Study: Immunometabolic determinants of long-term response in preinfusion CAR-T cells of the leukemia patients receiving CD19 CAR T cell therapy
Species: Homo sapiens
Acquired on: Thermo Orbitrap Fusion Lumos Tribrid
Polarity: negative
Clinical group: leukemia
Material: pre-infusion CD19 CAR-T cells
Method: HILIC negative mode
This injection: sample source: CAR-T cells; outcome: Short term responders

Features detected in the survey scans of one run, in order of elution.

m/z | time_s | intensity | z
355.9778 | 499 | 5.1e4 | -
154.0147 | 499 | 2.7e4 | -
512.8383 | 499 | 2.5e4 | -
434.8611 | 499 | 2.0e5 | -
278.0003 | 499 | 1.6e5 | -
332.8839 | 499 | 9.2e4 | -
287.9114 | 499 | 7.5e4 | -
328.9587 | 499 | 5.1e4 | -
211.9307 | 499 | 4.2e4 | -
253.0863 | 499 | 4.2e4 | -
436.8582 | 499 | 3.6e4 | -
299.0067 | 499 | 2.8e4 | -
157.0256 | 499 | 2.7e4 | -
202.0355 | 500 | 4.8e4 | -
141.0224 | 500 | 4.3e4 | -
289.9082 | 500 | 2.9e4 | -
97.0295 | 501 | 2.8e4 | -
138.0421 | 502 | 3.2e4 | -
87.0088 | 502 | 2.3e5 | -
172.9640 | 502 | 4.6e4 | -
124.1219 | 503 | 2.7e5 | -
129.0557 | 503 | 1.5e5 | -
162.0154 | 503 | 5.4e4 | -
152.9863 | 503 | 5.1e4 | -
133.0142 | 503 | 2.6e5 | -
161.0455 | 503 | 1.8e5 | -
103.0037 | 503 | 1.4e5 | -
147.0299 | 503 | 9.3e4 | -
161.0091 | 503 | 7.1e4 | -
221.0124 | 503 | 4.3e4 | -
188.0562 | 503 | 3.2e4 | -
144.9918 | 503 | 2.6e4 | -
304.9279 | 503 | 2.5e4 | -
91.0301 | 504 | 1.1e5 | -
113.0356 | 504 | 7.4e4 | -
141.0221 | 504 | 5.0e4 | -
172.9651 | 504 | 4.6e4 | -
125.0244 | 504 | 4.0e4 | -
213.0490 | 504 | 3.9e4 | -
123.0088 | 504 | 2.6e4 | -
534.8207 | 504 | 2.6e4 | -
232.9383 | 504 | 2.6e4 | -
201.6873 | 504 | 4.4e4 | -
141.0231 | 504 | 3.5e4 | -
200.0338 | 504 | 2.5e4 | -
112.9879 | 504 | 2.5e4 | -
128.0353 | 505 | 2.0e5 | -
182.0221 | 505 | 2.9e4 | -
352.8576 | 505 | 2.5e4 | -
88.0040 | 505 | 2.4e5 | -
115.0401 | 505 | 2.1e5 | -
101.0244 | 505 | 1.9e5 | -
114.0197 | 505 | 1.2e5 | -
234.9288 | 505 | 8.7e4 | -
296.0515 | 505 | 8.1e4 | -
202.0410 | 505 | 7.0e4 | -
308.0986 | 505 | 6.5e4 | -
136.9912 | 505 | 5.5e4 | -
214.9682 | 505 | 5.0e4 | -
89.8136 | 505 | 4.9e4 | -
508.8127 | 505 | 3.0e4 | -
221.0664 | 505 | 2.7e4 | -
234.1584 | 505 | 2.6e4 | -
416.9416 | 505 | 2.5e4 | -
372.8657 | 506 | 7.8e4 | -
430.8355 | 506 | 7.6e4 | 1
435.8611 | 506 | 5.7e4 | -
388.0138 | 506 | 3.4e4 | -
395.9048 | 506 | 3.2e4 | -
232.9301 | 506 | 2.6e4 | -
114.0197 | 507 | 1.1e5 | -
202.4751 | 507 | 6.9e4 | -
172.9672 | 507 | 2.8e4 | -
364.8890 | 508 | 7.2e4 | -
233.9784 | 508 | 6.1e4 | -
309.0397 | 508 | 2.9e4 | -
250.9935 | 509 | 2.8e4 | -
124.1219 | 509 | 2.7e5 | -
172.9661 | 510 | 4.6e4 | -
200.9549 | 510 | 2.6e4 | -
202.0284 | 510 | 3.0e4 | -
129.0558 | 511 | 1.7e5 | -
314.9796 | 511 | 3.1e4 | -
101.0244 | 512 | 1.9e5 | -
95.0251 | 512 | 1.2e5 | -
168.9906 | 512 | 7.5e4 | -
72.9931 | 512 | 1.7e5 | -
115.0037 | 512 | 1.5e5 | -
293.9454 | 512 | 5.9e4 | -
288.9689 | 512 | 3.0e4 | -
195.0510 | 513 | 2.2e5 | 1
510.0620 | 513 | 3.3e4 | -
368.0376 | 514 | 6.8e4 | -
450.0410 | 514 | 5.1e4 | -
224.9891 | 514 | 5.0e4 | -
128.0353 | 514 | 2.2e5 | -
91.0301 | 514 | 1.2e5 | -
466.0144 | 514 | 6.4e4 | -
173.0041 | 514 | 5.3e4 | -
205.0822 | 514 | 3.5e4 | -
353.0537 | 514 | 2.6e4 | -
428.0587 | 515 | 2.7e5 | 1
202.0549 | 515 | 1.6e5 | -
202.0994 | 515 | 1.3e5 | -
201.6846 | 515 | 1.1e5 | -
92.0254 | 515 | 1.1e5 | -
331.0717 | 515 | 7.1e4 | -
153.9911 | 515 | 6.0e4 | -
282.9576 | 515 | 5.3e4 | -
424.0332 | 515 | 5.1e4 | -
212.9279 | 515 | 3.5e4 | -
201.1138 | 515 | 2.7e4 | -
347.1031 | 515 | 2.7e4 | -
171.0064 | 515 | 7.4e4 | -
130.9573 | 515 | 3.2e4 | -
173.1184 | 515 | 2.8e4 | -
111.0200 | 516 | 2.8e5 | 1
128.0353 | 516 | 1.9e5 | -
116.0353 | 516 | 1.5e5 | -
175.0248 | 516 | 1.0e5 | -
166.9837 | 516 | 6.8e4 | -
586.0959 | 516 | 4.4e4 | -
312.8905 | 516 | 4.1e4 | -
187.0726 | 516 | 3.9e4 | -
336.8984 | 516 | 3.9e4 | -
358.9092 | 516 | 3.3e4 | -
172.9662 | 516 | 2.7e4 | -
124.1219 | 517 | 2.4e5 | -
394.8396 | 517 | 3.8e4 | -
378.1337 | 517 | 2.5e4 | -
246.1092 | 517 | 5.0e4 | -
202.0364 | 518 | 4.8e4 | -
336.8872 | 518 | 2.5e4 | -
256.8955 | 518 | 5.4e4 | -
416.8760 | 518 | 3.8e4 | -
278.9314 | 518 | 3.7e4 | -
240.8705 | 518 | 2.6e4 | -
260.8924 | 518 | 2.6e4 | -
124.1219 | 519 | 2.3e5 | -
156.0013 | 519 | 5.3e4 | -
102.0278 | 519 | 2.8e4 | -
202.0579 | 519 | 1.4e5 | -
338.8984 | 519 | 7.1e4 | -
442.9874 | 519 | 4.9e4 | -
202.0484 | 519 | 4.1e4 | -
345.0104 | 520 | 1.8e5 | 1
165.0192 | 520 | 9.5e4 | -
401.0058 | 520 | 5.3e4 | -
274.9060 | 520 | 4.8e4 | -
175.0722 | 520 | 3.9e4 | -
427.0134 | 520 | 8.4e4 | -
201.6827 | 520 | 6.0e4 | -
405.0316 | 520 | 4.6e4 | -
464.9689 | 520 | 3.9e4 | -
144.0302 | 522 | 2.9e4 | -
204.0867 | 522 | 2.7e4 | -
236.9711 | 523 | 8.9e4 | -
288.8988 | 523 | 2.9e4 | -
73.0295 | 523 | 2.7e5 | -
234.9757 | 523 | 2.3e5 | -
175.0247 | 523 | 1.3e5 | -
209.9338 | 523 | 1.2e5 | -
99.0088 | 523 | 1.1e5 | -
118.0227 | 523 | 7.4e4 | -
157.0143 | 523 | 3.3e4 | -
216.0984 | 523 | 2.6e4 | -
193.0358 | 523 | 2.6e4 | -
267.0721 | 524 | 3.6e4 | -
299.0295 | 524 | 3.5e4 | -
199.0230 | 524 | 3.0e4 | -
244.9606 | 524 | 2.9e4 | -
268.9420 | 524 | 8.9e4 | -
286.8980 | 524 | 3.2e4 | -
273.8910 | 524 | 3.1e4 | -
147.0118 | 524 | 2.9e4 | -
217.0028 | 525 | 2.4e5 | -
103.0037 | 525 | 1.4e5 | -
257.0279 | 525 | 6.7e4 | -
201.0260 | 525 | 6.0e4 | -
231.9782 | 525 | 3.9e4 | -
139.0012 | 525 | 2.9e4 | -
259.9862 | 525 | 2.7e4 | -
168.0278 | 525 | 2.6e5 | -
250.0307 | 525 | 1.5e5 | -
369.0216 | 525 | 1.3e5 | -
98.0247 | 525 | 1.3e5 | -
228.0488 | 525 | 8.9e4 | -
156.9978 | 525 | 6.8e4 | -
341.9924 | 525 | 5.6e4 | -
363.9750 | 525 | 5.4e4 | -
423.9417 | 525 | 3.8e4 | -
191.0676 | 525 | 3.2e4 | -
124.1220 | 526 | 2.7e5 | -
114.0275 | 526 | 1.0e5 | -
328.0585 | 526 | 8.5e4 | -
287.9863 | 526 | 8.4e4 | -
309.9687 | 526 | 4.1e4 | -
320.0108 | 526 | 3.4e4 | -
113.0213 | 526 | 2.4e5 | -
260.9755 | 526 | 6.7e4 | -
335.0751 | 526 | 3.7e4 | -
376.8545 | 526 | 3.6e4 | -
334.9273 | 526 | 2.9e4 | -
120.9714 | 526 | 2.6e4 | -
198.9838 | 527 | 2.7e5 | -
244.0227 | 527 | 2.3e5 | -
266.0046 | 527 | 1.4e5 | -
312.8911 | 527 | 1.3e5 | -
112.0152 | 527 | 1.2e5 | -
265.9289 | 527 | 1.1e5 | -
298.9313 | 527 | 9.1e4 | -
138.9802 | 527 | 7.9e4 | -
238.9106 | 527 | 5.6e4 | -
246.9502 | 527 | 5.3e4 | -
235.9134 | 527 | 5.1e4 | -
253.9239 | 527 | 4.6e4 | -
330.9014 | 527 | 4.5e4 | -
466.9985 | 527 | 3.5e4 | -
456.8462 | 527 | 1.1e5 | -
175.9465 | 527 | 1.1e5 | -
445.0169 | 527 | 9.8e4 | -
421.0060 | 527 | 8.6e4 | -
554.8231 | 527 | 6.3e4 | -
315.8797 | 527 | 5.3e4 | -
156.9363 | 527 | 5.2e4 | -
476.8201 | 527 | 3.9e4 | -
652.8008 | 527 | 3.7e4 | -
168.9905 | 527 | 3.3e4 | -
202.0994 | 528 | 2.6e5 | -
394.8463 | 528 | 2.4e5 | -
202.0550 | 528 | 2.2e5 | -
296.8694 | 528 | 2.0e5 | -
532.8414 | 528 | 2.0e5 | -
201.6867 | 528 | 1.7e5 | 3
98.9738 | 528 | 1.6e5 | -
255.9128 | 528 | 1.5e5 | -
201.3523 | 528 | 9.3e4 | -
202.8092 | 528 | 8.9e4 | -
202.0289 | 528 | 8.0e4 | -
454.8389 | 528 | 7.8e4 | -
89.8136 | 528 | 6.5e4 | -
178.2917 | 528 | 6.3e4 | -
96.9767 | 528 | 6.2e4 | -
256.9176 | 528 | 6.0e4 | -
338.9164 | 528 | 5.9e4 | -
352.8902 | 528 | 5.5e4 | -
294.8805 | 528 | 4.7e4 | -
238.8996 | 528 | 4.3e4 | -
218.9326 | 528 | 4.2e4 | -
272.0889 | 528 | 4.1e4 | -
311.1685 | 528 | 4.0e4 | -
556.7865 | 528 | 3.9e4 | -
79.9573 | 528 | 3.8e4 | -
266.9674 | 528 | 3.7e4 | -
312.8599 | 528 | 3.5e4 | -
426.0355 | 528 | 3.4e4 | -
195.9926 | 528 | 3.2e4 | -
654.7653 | 528 | 3.0e4 | -
133.0021 | 528 | 2.9e4 | -
444.0330 | 528 | 2.8e4 | -
534.8051 | 529 | 1.2e5 | -
296.8947 | 529 | 1.2e5 | -
96.9657 | 529 | 1.2e5 | -
131.0350 | 529 | 7.7e4 | -
404.0535 | 529 | 6.8e4 | -
316.9095 | 529 | 5.3e4 | -
186.9646 | 529 | 3.5e4 | -
326.9888 | 529 | 1.6e5 | -
510.8591 | 529 | 1.6e5 | -
446.8203 | 529 | 8.5e4 | -
194.9602 | 529 | 5.7e4 | -
632.7827 | 529 | 5.5e4 | -
608.8373 | 529 | 5.2e4 | -
348.9709 | 529 | 3.4e4 | -
526.8250 | 529 | 3.3e4 | -
279.9492 | 529 | 2.8e4 | -
95.9618 | 529 | 2.6e4 | -
312.9424 | 530 | 9.1e4 | -
554.7797 | 530 | 4.7e4 | -
376.9266 | 530 | 4.5e4 | -
390.9005 | 530 | 2.5e5 | -
316.8689 | 530 | 2.2e5 | -
610.8003 | 530 | 1.4e5 | -
474.8129 | 530 | 1.1e5 | -
210.9624 | 530 | 1.1e5 | -
159.9653 | 530 | 5.8e4 | -
211.0002 | 530 | 4.4e4 | -
428.8472 | 530 | 3.4e4 | -
652.7561 | 530 | 2.6e4 | -
436.8280 | 531 | 2.4e5 | 1
196.8951 | 531 | 2.2e5 | -
316.9673 | 531 | 1.4e5 | -
335.8794 | 531 | 9.3e4 | -
298.8583 | 531 | 8.8e4 | -
376.8356 | 531 | 5.1e4 | -
432.8564 | 531 | 3.7e4 | -
132.9463 | 531 | 3.1e4 | -
330.8800 | 531 | 3.0e4 | -
418.8827 | 531 | 2.8e4 | -
80.9633 | 532 | 8.5e4 | -
398.8857 | 532 | 2.7e4 | -
88.9881 | 532 | 9.5e4 | -
416.8434 | 532 | 4.2e4 | -
197.8950 | 532 | 2.9e4 | -
199.1711 | 532 | 2.9e4 | -
348.8434 | 533 | 4.6e4 | -
728.7973 | 533 | 2.7e4 | -
201.6825 | 533 | 1.1e5 | -
131.0350 | 533 | 8.6e4 | -
444.8197 | 533 | 8.2e4 | -
260.9390 | 533 | 4.6e4 | -
113.0214 | 534 | 2.7e5 | 1
254.9205 | 534 | 3.2e4 | -
116.9830 | 534 | 3.1e4 | -
338.9882 | 534 | 2.9e4 | -
241.0117 | 534 | 9.4e4 | -
630.8190 | 534 | 7.3e4 | -
232.9023 | 534 | 4.6e4 | -
133.0143 | 535 | 2.5e5 | 1
202.4727 | 535 | 9.7e4 | -
273.0381 | 535 | 7.7e4 | -
306.9448 | 535 | 3.3e4 | -
199.0361 | 535 | 3.2e4 | -
78.9611 | 536 | 2.6e5 | -
88.0040 | 536 | 2.4e5 | -
194.9550 | 536 | 1.2e5 | -
256.9099 | 536 | 9.2e4 | -
300.0489 | 536 | 8.8e4 | -
274.9047 | 536 | 2.9e4 | -
274.8724 | 536 | 2.8e4 | -
95.0251 | 536 | 1.1e5 | -
176.9503 | 536 | 3.7e4 | -
91.0302 | 537 | 1.4e5 | -
176.9431 | 537 | 1.2e5 | -
115.0037 | 537 | 1.1e5 | -
212.9104 | 537 | 6.3e4 | -
212.9806 | 537 | 5.9e4 | -
237.9022 | 537 | 4.9e4 | -
212.9709 | 537 | 3.7e4 | -
256.9497 | 537 | 3.7e4 | -
191.0096 | 537 | 3.5e4 | -
202.1317 | 537 | 3.3e4 | -
131.0462 | 537 | 2.6e4 | -
202.0579 | 538 | 2.5e5 | -
112.0151 | 538 | 1.5e5 | -
129.0557 | 538 | 1.4e5 | -
343.9947 | 538 | 6.9e4 | -
152.9596 | 538 | 5.3e4 | -
105.0194 | 538 | 4.5e4 | -
121.0295 | 539 | 1.9e5 | -
420.0218 | 539 | 1.9e5 | -
318.8767 | 539 | 1.5e5 | -
173.0091 | 539 | 7.3e4 | -
466.8015 | 539 | 4.6e4 | -
88.0483 | 539 | 3.5e4 | -
168.9905 | 539 | 3.0e4 | -
564.7787 | 539 | 2.8e4 | -
539.9816 | 539 | 2.7e4 | -
312.8911 | 539 | 1.9e5 | -
276.8951 | 539 | 1.7e5 | -
356.8616 | 539 | 1.5e5 | -
73.0295 | 539 | 1.4e5 | -
374.8468 | 539 | 1.2e5 | -
346.8427 | 539 | 8.0e4 | -
291.0834 | 539 | 7.2e4 | -
294.8804 | 539 | 7.1e4 | -
442.0036 | 539 | 6.6e4 | -
372.8575 | 539 | 6.5e4 | -
258.9500 | 539 | 5.9e4 | -
330.9015 | 539 | 5.7e4 | -
235.9132 | 539 | 5.6e4 | -
88.0404 | 539 | 5.5e4 | -
476.8206 | 539 | 4.6e4 | -
392.8577 | 539 | 4.4e4 | -
396.8539 | 539 | 4.3e4 | -
416.8281 | 539 | 3.9e4 | -
450.8303 | 539 | 2.9e4 | -
313.8905 | 539 | 2.8e4 | -
300.9316 | 539 | 2.7e4 | -
352.8615 | 539 | 2.6e4 | -
111.0200 | 540 | 2.7e5 | 1
390.8687 | 540 | 3.9e4 | -
253.9241 | 540 | 3.4e4 | -
468.8024 | 540 | 2.9e4 | -
112.9993 | 540 | 2.7e5 | -
191.0280 | 540 | 6.1e4 | -
195.0585 | 540 | 3.7e4 | -
298.9313 | 541 | 7.9e4 | -
330.8698 | 541 | 4.3e4 | -
308.8871 | 541 | 4.0e4 | -
232.9521 | 541 | 3.8e4 | -
115.0401 | 541 | 2.2e5 | -
133.0143 | 541 | 2.2e5 | -
95.0251 | 541 | 1.2e5 | -
181.0384 | 541 | 9.6e4 | -
554.8234 | 541 | 7.5e4 | -
131.0350 | 541 | 6.5e4 | -
243.8636 | 541 | 5.4e4 | -
238.9105 | 541 | 5.2e4 | -
579.9876 | 541 | 3.3e4 | -
